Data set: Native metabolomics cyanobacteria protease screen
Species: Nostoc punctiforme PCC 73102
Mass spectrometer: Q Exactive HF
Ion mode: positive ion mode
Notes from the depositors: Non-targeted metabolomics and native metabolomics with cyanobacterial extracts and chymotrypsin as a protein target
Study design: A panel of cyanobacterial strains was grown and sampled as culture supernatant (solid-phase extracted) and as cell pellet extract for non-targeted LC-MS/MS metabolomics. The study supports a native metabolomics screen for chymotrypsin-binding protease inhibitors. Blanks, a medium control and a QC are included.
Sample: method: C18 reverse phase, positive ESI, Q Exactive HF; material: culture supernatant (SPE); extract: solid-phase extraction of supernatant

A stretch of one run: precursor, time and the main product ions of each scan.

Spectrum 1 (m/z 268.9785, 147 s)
# m/z,norm. int.
101.0191,0.03
224.2654,0.04
268.9782,1.00

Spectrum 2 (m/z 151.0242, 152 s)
# m/z,norm. int.
56.0846,0.12
67.0547,0.15
81.0704,0.31
93.0703,0.21
95.0495,0.16
95.0859,0.35
102.9948,0.14
105.0702,0.14
109.0649,0.26
109.1015,0.21
123.0809,0.22
151.0243,1.00

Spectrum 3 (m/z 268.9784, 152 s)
# m/z,norm. int.
62.5328,0.02
76.3919,0.02
77.7311,0.02
224.2730,0.03
268.9781,1.00

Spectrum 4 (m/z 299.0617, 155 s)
# m/z,norm. int.
266.9976,0.07
281.0521,0.07
283.0303,0.22
285.0289,0.11
299.0618,1.00

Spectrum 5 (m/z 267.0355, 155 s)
# m/z,norm. int.
73.0475,1.00
91.0577,0.94
184.2045,0.24
226.0167,0.32
229.0007,0.31
240.9467,0.29

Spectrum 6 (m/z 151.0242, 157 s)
# m/z,norm. int.
81.0702,0.43
87.0102,0.20
91.9039,0.22
93.0698,0.34
95.0859,0.50
105.0703,0.47
109.0651,0.51
117.9661,0.32
123.0803,0.31
123.1170,0.30
138.8529,0.22
146.0299,0.22
151.0243,1.00

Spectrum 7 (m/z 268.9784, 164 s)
# m/z,norm. int.
58.0063,0.03
200.7671,0.02
217.8218,0.12
268.9780,1.00

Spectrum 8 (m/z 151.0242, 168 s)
# m/z,norm. int.
67.0546,0.17
81.0708,0.34
93.0709,0.21
95.0857,0.40
105.0706,0.34
107.0860,0.20
109.0652,0.52
109.1017,0.29
123.0805,0.23
128.0200,0.24
151.0244,1.00

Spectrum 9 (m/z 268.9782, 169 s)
# m/z,norm. int.
89.0951,0.03
128.0900,0.03
166.0868,0.02
268.9780,1.00

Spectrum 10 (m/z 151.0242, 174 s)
# m/z,norm. int.
81.0703,0.39
95.0494,0.26
95.0858,0.48
101.9070,0.20
105.0708,0.23
109.0654,0.36
109.1013,0.30
123.0808,0.31
124.0760,0.51
151.0245,1.00

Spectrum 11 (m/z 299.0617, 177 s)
# m/z,norm. int.
74.0496,0.06
91.0581,0.08
91.0639,0.06
223.2531,0.06
224.2625,0.08
283.0300,0.25
285.0267,0.17
299.0617,1.00

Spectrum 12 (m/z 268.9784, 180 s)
# m/z,norm. int.
56.9422,0.02
92.9662,0.03
234.9296,0.03
268.9781,1.00

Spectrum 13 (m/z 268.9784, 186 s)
# m/z,norm. int.
54.9630,0.03
157.9900,0.05
173.9842,0.03
197.9855,0.08
200.0368,0.04
228.0316,0.04
229.9756,0.08
235.8218,0.03
266.9986,0.04
268.9782,1.00

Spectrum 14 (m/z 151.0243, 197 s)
# m/z,norm. int.
55.0552,0.24
56.9653,0.19
67.0547,0.22
81.0703,0.50
93.0704,0.39
95.0859,0.45
105.0705,0.32
107.0866,0.38
109.0654,0.70
109.1018,0.24
116.9663,0.24
123.0811,0.46
123.1175,0.25
128.0200,0.23
133.0640,0.21
133.1010,0.20
151.0240,1.00

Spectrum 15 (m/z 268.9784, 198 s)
# m/z,norm. int.
183.9693,0.06
215.9584,0.04
228.0314,0.04
238.1778,0.03
268.9777,1.00

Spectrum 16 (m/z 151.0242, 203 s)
# m/z,norm. int.
67.0550,0.25
81.0704,0.34
95.0496,0.26
95.0859,0.24
109.0651,0.36
109.1019,0.19
123.0809,0.34
123.1174,0.22
133.1026,0.28
146.0296,0.52
151.0244,1.00

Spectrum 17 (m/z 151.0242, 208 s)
# m/z,norm. int.
67.0549,0.34
79.0542,0.20
81.0704,0.52
93.0701,0.35
95.0858,0.62
105.0702,0.36
107.0856,0.39
109.0651,0.60
109.1017,0.46
123.0805,0.52
123.1170,0.37
146.0298,0.28
151.0243,1.00

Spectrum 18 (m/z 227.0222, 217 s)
# m/z,norm. int.
81.9299,0.18
86.0970,0.96
110.0887,0.19
154.8848,0.21
227.0183,1.00

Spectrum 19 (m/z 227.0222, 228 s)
# m/z,norm. int.
59.8991,0.26
86.0968,1.00
190.9861,0.27
227.0206,0.79

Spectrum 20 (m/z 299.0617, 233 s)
# m/z,norm. int.
61.9210,0.05
70.0652,0.07
73.0475,0.07
128.1558,0.06
205.0606,0.12
268.9990,0.09
283.0273,0.11
285.0285,0.15
299.0617,1.00

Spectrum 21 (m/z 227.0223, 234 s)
# m/z,norm. int.
55.0552,0.27
69.0705,0.30
86.0968,0.77
209.1147,0.28
214.8334,0.21
216.9983,0.23
217.1085,0.30
217.1339,0.69
222.0079,0.36
227.0185,1.00

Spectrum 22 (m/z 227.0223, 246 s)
# m/z,norm. int.
60.0385,0.21
63.9678,0.24
69.0705,0.25
86.0967,0.61
107.0859,0.25
119.0865,0.27
163.0948,0.37
203.9964,0.25
227.0217,1.00

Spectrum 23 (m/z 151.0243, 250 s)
# m/z,norm. int.
67.0549,0.29
81.0706,0.72
86.9441,0.26
93.0703,0.56
95.0497,0.56
95.0859,0.80
105.0704,0.41
107.0864,0.37
109.0654,0.95
109.1016,0.45
116.9670,0.27
118.8597,0.30
121.9661,0.25
123.0808,0.79
133.1013,0.40
134.0610,0.54
151.0246,1.00

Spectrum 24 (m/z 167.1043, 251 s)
# m/z,norm. int.
69.0705,0.11
79.0544,0.24
81.0701,0.13
93.0704,0.25
95.0497,0.18
97.0646,0.14
107.0858,0.41
109.0649,0.28
116.9663,0.15
121.1012,0.33
125.0962,0.12
143.9757,0.12
149.0448,0.22
149.0960,0.31
150.0555,0.12
151.0228,0.15
167.1048,1.00

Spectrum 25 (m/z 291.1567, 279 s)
# m/z,norm. int.
84.0814,0.07
107.0855,0.07
121.1016,0.07
132.0848,0.10
228.1008,0.07
245.1273,0.07
246.1117,0.10
247.0955,0.12
273.1212,0.15
291.1585,1.00

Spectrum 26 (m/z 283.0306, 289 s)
# m/z,norm. int.
218.0015,0.06
266.9981,0.14
268.9778,1.00

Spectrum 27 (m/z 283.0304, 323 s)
# m/z,norm. int.
266.9992,0.15
268.9779,1.00

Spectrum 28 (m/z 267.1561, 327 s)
# m/z,norm. int.
55.0549,0.03
67.0551,0.03
69.0703,0.04
79.0553,0.03
81.0701,0.08
83.0496,0.05
85.0650,0.03
93.0704,0.05
95.0856,0.05
107.0856,0.04
109.0650,0.03
109.1014,0.03
119.0857,0.03
121.1019,0.03
123.0809,0.05
123.1176,0.03
131.0857,0.03
133.1009,0.03
135.0795,0.02
142.9478,0.02
183.0533,0.03
249.0580,0.03
249.0850,0.03
249.1468,0.03
267.1565,1.00

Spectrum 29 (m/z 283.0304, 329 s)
# m/z,norm. int.
55.0551,0.04
266.9986,0.13
268.9779,1.00

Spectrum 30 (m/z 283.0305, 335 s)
# m/z,norm. int.
55.0549,0.04
121.1011,0.04
218.0159,0.09
266.9978,0.14
268.9777,1.00

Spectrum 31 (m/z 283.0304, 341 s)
# m/z,norm. int.
55.0548,0.04
95.0859,0.05
218.0217,0.07
266.9977,0.13
268.9777,1.00

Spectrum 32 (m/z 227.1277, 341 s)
# m/z,norm. int.
55.0549,0.13
57.0340,0.25
67.0549,0.18
69.0704,0.17
79.0548,0.14
81.0338,0.09
81.0703,0.27
83.0861,0.28
85.0651,0.07
86.0967,0.12
91.0546,0.05
93.0704,0.17
95.0496,0.08
95.0860,0.35
97.0653,0.06
99.0440,0.07
107.0858,0.20
109.0288,0.23
109.1010,0.11
111.0447,0.07
115.0389,0.07
121.0649,0.06
121.1015,0.13
123.0803,0.15
123.1166,0.12
125.0960,0.18
127.0391,1.00
133.1016,0.07
135.0803,0.14
137.0965,0.08
141.0552,0.06
153.0549,0.09
163.1120,0.07
191.1060,0.09
209.1183,0.07
227.1266,0.67

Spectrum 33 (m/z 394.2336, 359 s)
# m/z,norm. int.
57.0705,0.12
74.0970,1.00
243.1130,0.04
257.1275,0.07
258.1125,0.10
285.1234,0.47
303.1330,0.18
304.1175,0.05

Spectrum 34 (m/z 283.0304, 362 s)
# m/z,norm. int.
81.0707,0.04
95.0860,0.06
109.1015,0.04
266.9982,0.10
268.9779,1.00

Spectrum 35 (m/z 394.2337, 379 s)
# m/z,norm. int.
57.0706,0.09
74.0970,1.00
257.1288,0.13
258.1131,0.07
303.1327,0.11
304.1171,0.18

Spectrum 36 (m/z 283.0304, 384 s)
# m/z,norm. int.
67.0547,0.05
81.0706,0.06
95.0855,0.04
208.1458,0.05
265.0970,0.06
266.9984,0.14
268.9777,1.00

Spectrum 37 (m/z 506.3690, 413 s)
# m/z,norm. int.
57.0705,0.12
74.0970,1.00
218.2441,0.19

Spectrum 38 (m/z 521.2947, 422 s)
# m/z,norm. int.
128.0324,0.12
219.2696,0.14
281.1474,0.05
293.1467,0.07
303.3319,0.05
311.1575,0.36
392.2154,0.07
422.2258,1.00
460.2978,0.04
521.2977,0.13

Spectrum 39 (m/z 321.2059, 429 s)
# m/z,norm. int.
55.0549,0.17
57.0341,0.33
57.0705,0.10
67.0547,0.26
69.0339,0.27
69.0705,0.29
71.0496,0.28
79.0545,0.26
81.0704,0.51
83.0495,0.14
83.0860,0.15
91.0546,0.12
93.0705,0.32
95.0494,0.13
95.0858,0.44
105.0701,0.11
107.0861,0.34
109.0286,0.18
109.1013,0.25
111.0805,0.18
115.0392,0.21
119.0860,0.16
121.1016,0.30
123.0802,0.11
123.1171,0.14
125.0959,0.23
127.0392,1.00
133.1011,0.16
135.1167,0.26
137.0966,0.10
145.1003,0.14
149.1328,0.11
151.1112,0.12
161.0956,0.10
303.1938,0.29
321.2047,0.74

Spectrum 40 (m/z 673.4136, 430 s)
# m/z,norm. int.
86.0968,0.05
303.2982,0.04
303.3429,0.04
459.2525,0.05
497.3430,0.19
620.5910,0.05
673.4124,1.00
